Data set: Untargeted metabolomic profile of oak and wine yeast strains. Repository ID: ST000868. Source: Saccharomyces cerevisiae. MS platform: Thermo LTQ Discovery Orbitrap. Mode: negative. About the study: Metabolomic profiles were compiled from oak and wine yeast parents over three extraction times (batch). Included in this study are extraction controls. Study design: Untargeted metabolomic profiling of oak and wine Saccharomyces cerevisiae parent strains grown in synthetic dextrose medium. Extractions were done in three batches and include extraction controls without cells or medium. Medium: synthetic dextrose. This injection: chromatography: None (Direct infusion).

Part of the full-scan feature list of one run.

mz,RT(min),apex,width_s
370.803,0.18,9.2e4,8
163.981,0.18,8.7e4,11
325.184,0.18,8.0e4,10
164.071,0.18,7.1e4,7
297.153,0.18,5.5e4,9
130.088,0.18,4.9e4,15
332.847,0.18,4.6e4,5
72.924,0.18,3.2e4,3
118.051,0.18,3.1e4,8
194.937,0.18,6.8e5,6
71.014,0.18,2.7e5,15
326.581,0.18,2.0e5,3
59.014,0.18,1.8e5,13
656.369,0.18,1.1e5,3
102.056,0.18,9.5e4,11
97.960,0.18,7.7e4,9
164.045,0.18,7.5e4,5
406.763,0.18,6.4e4,8
656.614,0.18,5.3e4,4
655.346,0.18,4.6e4,4
404.044,0.18,3.1e4,3
655.893,0.19,5.5e5,4
224.948,0.19,1.6e5,7
87.009,0.19,1.0e5,14
164.000,0.19,7.9e4,4
131.083,0.19,7.7e4,10
280.985,0.19,5.5e4,8
118.942,0.19,3.4e4,7
277.023,0.20,6.8e5,6
495.042,0.20,2.7e5,11
450.902,0.20,2.1e5,9
254.958,0.20,1.2e5,10
655.504,0.20,9.8e4,5
215.033,0.20,7.6e4,8
72.864,0.20,6.5e4,4
72.873,0.20,6.2e4,14
281.969,0.20,4.7e4,8
272.056,0.20,4.6e4,6
270.839,0.21,1.5e5,8
655.559,0.21,1.1e5,5
163.958,0.21,7.5e4,11
195.634,0.21,4.6e4,12
254.865,0.21,4.1e4,8
330.869,0.21,2.7e4,4
656.283,0.22,1.8e5,3
164.061,0.22,7.3e4,8
488.856,0.22,3.5e4,3
412.957,0.22,3.5e4,4
279.019,0.22,3.4e4,4
655.995,0.22,4.5e5,8
164.004,0.22,1.2e5,9
163.995,0.22,1.2e5,2
277.033,0.23,4.8e5,7
96.970,0.23,4.8e5,6
146.046,0.23,4.4e5,8
655.840,0.23,3.7e5,2
145.062,0.23,3.0e5,10
314.979,0.23,2.9e5,11
134.916,0.23,2.4e5,10
132.031,0.23,1.1e5,5
168.991,0.23,1.1e5,6
163.978,0.23,8.9e4,2
72.877,0.23,7.2e4,8
163.950,0.23,7.0e4,23
72.868,0.23,6.3e4,11
306.076,0.23,5.7e4,12
319.925,0.23,4.8e4,7
278.027,0.23,3.9e4,5
179.056,0.24,6.7e5,14
656.186,0.24,4.2e5,3
206.937,0.24,1.6e5,8
156.991,0.24,1.3e5,10
325.125,0.24,1.3e5,5
194.947,0.24,1.3e5,6
143.035,0.24,1.3e5,15
164.032,0.24,1.1e5,8
174.089,0.24,1.0e5,5
352.935,0.24,9.1e4,9
232.902,0.24,6.0e4,8
270.849,0.24,5.6e4,9
244.893,0.24,5.4e4,8
72.913,0.24,5.0e4,15
326.109,0.24,4.6e4,4
149.046,0.24,3.4e4,4
364.066,0.24,2.8e4,5
359.119,0.25,3.6e5,6
656.221,0.25,2.4e5,7
326.600,0.25,2.0e5,9
655.728,0.25,1.4e5,4
217.012,0.25,1.0e5,10
656.472,0.25,9.7e4,3
164.039,0.25,7.7e4,8
163.984,0.25,7.7e4,8
72.894,0.25,7.3e4,3
655.366,0.25,6.6e4,4
434.929,0.25,5.1e4,10
532.997,0.25,5.0e4,6
656.150,0.26,3.4e5,6
163.997,0.26,1.1e5,4
656.525,0.26,7.6e4,11
308.795,0.26,5.1e4,7
72.930,0.26,3.8e4,8
337.054,0.26,3.3e4,6
136.913,0.26,3.1e4,5
337.205,0.26,2.8e4,3
184.002,0.26,8.8e4,9
397.075,0.26,7.6e4,7
314.988,0.26,7.5e4,4
131.035,0.26,6.7e4,17
72.917,0.26,3.9e4,12
115.041,0.26,3.1e4,3
170.970,0.26,3.1e4,7
247.063,0.26,2.7e4,2
655.824,0.27,3.6e5,6
656.345,0.27,1.2e5,5
72.859,0.27,5.9e4,11
72.920,0.27,3.9e4,2
334.925,0.27,3.8e4,5
656.249,0.28,4.8e5,3
326.582,0.28,1.5e5,4
72.904,0.28,8.2e4,5
164.034,0.28,7.4e4,8
164.067,0.28,5.7e4,5
261.002,0.28,4.2e4,3
72.942,0.28,2.6e4,9
656.020,0.29,4.9e5,7
656.061,0.29,3.4e5,8
367.105,0.29,3.2e5,8
326.621,0.29,1.2e5,6
158.970,0.29,8.6e4,12
164.017,0.29,8.4e4,9
366.109,0.29,7.5e4,8
164.025,0.29,7.5e4,11
118.051,0.29,3.5e4,4
655.708,0.30,2.1e5,4
163.921,0.30,3.5e4,3
655.412,0.30,1.0e5,3
72.852,0.30,7.2e4,5
72.847,0.30,6.2e4,8
163.889,0.30,5.7e4,8
656.173,0.31,2.1e5,5
656.423,0.31,1.2e5,4
163.900,0.31,7.8e4,8
699.706,0.31,4.5e4,2
654.869,0.31,3.1e4,5
272.828,0.32,8.9e4,7
164.045,0.32,7.3e4,3
163.904,0.32,6.2e4,9
72.860,0.32,5.3e4,13
485.907,0.32,4.0e4,2
656.284,0.33,4.8e5,3
164.087,0.33,9.0e4,3
72.903,0.33,5.7e4,3
164.051,0.33,5.1e4,5
163.916,0.34,1.2e5,4
163.911,0.34,1.0e5,5
72.849,0.34,7.4e4,3
232.929,0.34,5.1e4,8
190.883,0.34,5.0e4,13
236.861,0.35,3.3e5,10
157.064,0.35,2.2e5,12
159.007,0.35,2.2e5,15
198.905,0.35,1.9e5,11
115.017,0.35,1.7e5,12
196.962,0.35,6.9e4,16
72.893,0.35,6.3e4,5
326.588,0.35,6.3e4,3
72.921,0.35,5.9e4,5
234.882,0.35,5.0e4,4
173.105,0.35,4.7e4,25
234.872,0.35,3.7e4,9
129.020,0.35,2.7e4,7
160.950,0.35,9.3e4,12
180.989,0.35,4.1e4,14
655.378,0.36,2.0e5,3
336.817,0.36,1.0e5,10
163.881,0.36,1.0e5,4
655.334,0.36,1.0e5,3
163.857,0.36,9.4e4,3
116.960,0.36,8.3e4,12
272.837,0.36,6.4e4,11
72.842,0.36,6.4e4,5
72.840,0.36,6.3e4,5
72.843,0.36,5.8e4,5
72.830,0.36,5.3e4,5
374.774,0.36,4.3e4,2
72.836,0.36,4.1e4,5
72.883,0.37,1.0e5,8
356.986,0.37,2.7e4,4
656.350,0.38,3.4e5,6
326.613,0.38,2.1e5,7
485.899,0.38,4.8e4,5
320.843,0.38,4.1e4,11
655.858,0.39,3.6e5,6
655.706,0.39,2.7e5,2
292.827,0.39,5.3e4,8
93.035,0.39,3.7e4,6
99.043,0.39,2.8e4,6
656.117,0.39,4.4e5,3
656.162,0.39,2.3e5,4
